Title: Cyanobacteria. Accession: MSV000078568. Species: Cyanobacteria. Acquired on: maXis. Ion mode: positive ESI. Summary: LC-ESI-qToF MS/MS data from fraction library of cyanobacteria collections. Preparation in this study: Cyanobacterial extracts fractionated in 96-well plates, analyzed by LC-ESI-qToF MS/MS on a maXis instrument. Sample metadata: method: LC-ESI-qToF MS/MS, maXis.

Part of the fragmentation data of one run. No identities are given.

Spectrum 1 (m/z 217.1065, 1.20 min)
137.0016 100
146.0065 88
217.1035 45
106.9996 33
116.0054 24
178.9474 22
147.0052 22
97.9956 21
138.0000 19
176.0089 18
177.0069 16
141.0016 14
134.9545 12
200.9979 12
120.9869 12
138.9988 11
125.0093 10
109.0006 9
125.9761 9
132.9651 9
140.0112 9
195.9454 9

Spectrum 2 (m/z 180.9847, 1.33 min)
101.0033 100
144.9887 28
141.9586 24
114.9871 16
140.0112 16
97.9692 15
105.9845 15
102.0018 13
167.9493 11
102.9981 11
134.9171 10
99.9381 9
110.0066 8
119.0008 7
134.9451 7
149.9454 7
123.9917 7
138.9928 6
148.0020 6
139.9667 6
143.9932 6
163.9752 6

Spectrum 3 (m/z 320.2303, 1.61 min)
162.9734 100
240.9864 54
180.9873 34
182.9827 11
301.0766 10
134.9773 10
162.9345 10
277.0399 10
163.9752 9
140.0724 9
281.1361 9
183.9678 9
208.9475 8
197.9368 8
181.9837 7
116.9729 7
241.9871 7
242.9835 6
164.9660 5

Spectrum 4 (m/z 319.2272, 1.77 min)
162.9729 100
240.9900 83
180.9848 32
241.9876 22
242.9828 10
140.1055 9
257.1594 9
130.1018 9
134.9799 8
164.9681 8
208.9648 8
214.9278 8
198.9912 7
243.9883 7
270.1269 7
125.9739 7
241.0809 7
317.2215 7
101.0014 7
296.8508 7
101.9537 6
163.9762 6

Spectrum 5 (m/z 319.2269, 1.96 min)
162.9740 100
240.9874 91
319.2248 49
242.9860 19
180.9846 18
290.9514 13
175.1068 10
243.2147 10
257.0476 9
188.1267 9
118.9096 9
137.0037 9
239.9934 9
258.9946 9
317.2144 8
190.9765 8
265.1420 8
116.9687 8
180.9434 8
277.1658 8
160.1318 8
191.0507 8

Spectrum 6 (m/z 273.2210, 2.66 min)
259.9923 100
181.0758 74
197.1172 72
138.0352 63
153.1303 62
227.8616 56
205.0560 55
229.0950 55
123.0799 54
271.1516 54
179.0635 52
255.0952 52
228.0870 49
213.0759 48
195.0977 47
201.0261 45
194.9912 44
210.0623 43
252.9382 43
105.0720 42
173.0349 42
231.0724 42

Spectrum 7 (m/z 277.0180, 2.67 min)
275.0187 100
277.0155 99
259.9940 24
195.0917 15
261.9932 14
234.9549 13
181.0783 11
260.9969 9
262.9952 9
196.1017 8
205.0558 7
197.0137 7
264.0021 7
133.1155 7
223.0947 6
199.0751 6
230.1142 6
97.9503 6
218.0961 6
230.0629 6
197.1139 6
71.9172 6

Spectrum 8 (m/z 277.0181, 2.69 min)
277.0161 100
275.0185 83
261.9931 18
195.0927 14
197.1196 13
259.9933 9
196.0970 8
181.0728 5
162.9698 5
260.9966 4
50.0128 4
262.9953 4
179.0714 3
243.0965 3
215.1434 3
258.1014 3
237.0034 3
217.0217 3
257.0601 3
141.0610 3
169.0756 3
182.0748 3

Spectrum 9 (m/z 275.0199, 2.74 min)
275.0183 100
259.9958 19
261.9917 17
195.0917 16
197.1181 10
196.0961 8
273.1689 6
168.0644 3
260.9970 3
228.0872 3
183.0614 3
181.0750 3
262.9969 3
179.1086 2
246.9805 2
137.0035 2
232.0807 2
132.9754 2
137.0244 2
268.2618 2
271.1152 2
151.8692 2

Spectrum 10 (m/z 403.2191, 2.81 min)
157.0786 100
403.2157 74
140.0529 58
256.1486 30
219.1495 27
120.0813 23
158.0816 15
247.1464 11
220.1487 10
159.0744 9
248.1484 8
117.0589 8
219.9489 8
213.9191 7
153.0009 7
329.9879 7
401.2908 7
344.1649 7
103.0497 7
155.1044 7
169.1015 7
230.1082 7

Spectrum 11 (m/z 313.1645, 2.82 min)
313.1616 100
237.1107 14
143.0512 11
233.1629 10
311.1458 10
249.1179 10
251.1276 9
97.0306 9
154.9383 8
294.9469 8
134.9496 8
275.1678 8
218.1050 7
237.9880 7
198.1383 7
222.0674 7
237.1321 7
128.0284 7
156.0924 6
252.0652 6
199.1060 6
277.1920 6

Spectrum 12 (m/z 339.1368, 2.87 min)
259.9914 100
109.1002 88
287.1290 69
218.9640 60
179.0713 54
136.0779 52
259.0991 50
140.9191 48
210.1572 48
183.1020 47
220.1377 47
220.0639 46
320.1450 46
179.1025 45
195.1519 45
219.1230 45
291.1105 44
303.1725 44
194.0552 43
200.0872 43
153.0932 42
145.0577 41
